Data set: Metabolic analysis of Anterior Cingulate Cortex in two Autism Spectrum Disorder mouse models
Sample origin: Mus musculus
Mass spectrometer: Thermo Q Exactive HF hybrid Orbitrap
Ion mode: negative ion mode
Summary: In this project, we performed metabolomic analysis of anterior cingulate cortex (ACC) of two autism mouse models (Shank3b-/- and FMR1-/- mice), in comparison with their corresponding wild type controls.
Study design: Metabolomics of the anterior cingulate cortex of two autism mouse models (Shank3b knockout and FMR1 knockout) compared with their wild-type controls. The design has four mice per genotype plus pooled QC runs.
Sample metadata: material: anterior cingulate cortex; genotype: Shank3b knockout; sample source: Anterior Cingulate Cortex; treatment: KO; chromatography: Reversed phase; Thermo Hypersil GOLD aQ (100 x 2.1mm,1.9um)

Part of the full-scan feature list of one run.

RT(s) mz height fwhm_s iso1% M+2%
2 235.974 2.8e5 4 - -
2 234.976 2.4e5 4 - -
4 145.032 1.8e5 9 - -
6 177.022 1.3e5 9 - -
6 149.010 1.9e5 4 - -
8 149.010 2.0e5 2 - -
9 154.948 1.2e5 1 - -
10 159.894 1.2e6 3 - -
10 149.010 2.1e5 2 - -
10 222.902 1.2e5 1 - -
11 115.921 1.3e6 4 - -
11 164.896 1.2e6 2 - -
11 161.895 1.2e6 2 - -
11 158.894 1.1e6 2 - -
11 220.900 3.5e5 1 - -
11 149.010 2.6e5 7 - -
11 141.018 2.3e5 2 - -
11 218.899 2.0e5 1 - -
11 217.900 2.0e5 1 - -
11 214.901 1.8e5 1 - -
11 117.929 1.8e5 4 - -
11 252.890 1.7e5 1 - -
11 154.948 1.6e5 1 - -
11 132.924 1.5e5 10 - -
11 172.959 1.5e5 1 - -
11 178.889 1.5e5 2 - -
11 146.899 1.3e5 1 - -
11 232.925 1.2e5 1 - -
11 176.910 1.2e5 1 - -
11 219.901 1.2e5 1 - -
11 250.889 1.2e5 1 - -
11 249.890 1.1e5 1 - -
11 216.899 1.1e5 1 - -
18 116.929 3.7e5 1 - -
18 162.894 2.7e5 1 - -
18 160.893 1.8e5 1 - -
18 159.894 1.7e5 1 - -
18 156.895 1.6e5 1 - -
25 162.894 1.8e5 1 - -
25 116.929 1.3e5 1 - -
25 159.894 1.3e5 1 - -
25 160.893 1.3e5 1 - -
25 156.895 1.2e5 1 - -
31 202.904 9.6e5 3 - -
31 201.905 9.0e5 3 - -
31 198.906 8.1e5 3 - -
31 159.940 7.3e5 3 - -
31 206.907 6.0e5 3 - -
31 200.904 5.6e5 3 - -
31 203.905 5.0e5 3 - -
31 164.890 4.0e5 4 - -
31 204.943 3.2e5 3 - -
31 174.935 2.7e5 3 - -
31 176.910 2.2e5 3 - -
31 131.014 1.9e5 3 - -
31 203.947 1.8e5 3 - -
31 206.901 1.6e5 3 - -
31 132.013 1.4e5 3 - -
31 173.910 1.4e5 3 - -
31 170.911 1.3e5 3 - -
32 130.018 1.4e5 3 - -
32 174.909 1.2e5 3 - -
32 117.929 8.6e5 2 - -
32 218.032 8.1e5 3 - -
32 219.028 6.1e5 3 - -
32 141.929 4.3e5 1 - -
32 114.935 3.4e5 3 - -
32 100.926 3.2e5 1 - -
32 143.926 2.1e5 2 - -
32 838.537 1.3e5 2 - -
32 260.000 2.8e5 1 - -
32 179.015 1.9e5 4 - -
32 276.834 1.9e5 10 - -
32 131.945 1.9e5 4 - -
33 176.971 2.9e5 17 - -
33 341.894 2.3e5 3 - -
33 342.892 2.1e5 3 - -
33 163.953 2.0e5 3 - -
33 303.962 1.8e5 3 - -
33 209.948 1.5e5 3 - -
33 127.002 1.3e5 4 - -
33 116.921 1.1e6 3 - -
33 100.934 1.1e6 3 - -
33 130.945 1.0e6 3 - -
33 132.924 5.6e5 4 - -
33 342.902 5.2e5 3 - -
33 113.927 3.8e5 3 - -
33 117.920 2.7e5 2 - -
33 270.943 2.6e5 3 - -
33 344.897 2.3e5 2 - -
33 210.922 1.7e5 3 - -
33 238.948 1.7e5 3 - -
33 278.021 1.4e5 5 - -
33 454.925 1.3e5 3 - -
33 398.983 1.3e5 3 - -
33 399.981 1.3e5 4 - -
33 151.899 1.2e5 4 - -
33 358.904 1.2e5 4 - -
33 392.966 1.1e5 3 - -
34 211.920 1.2e6 6 - -
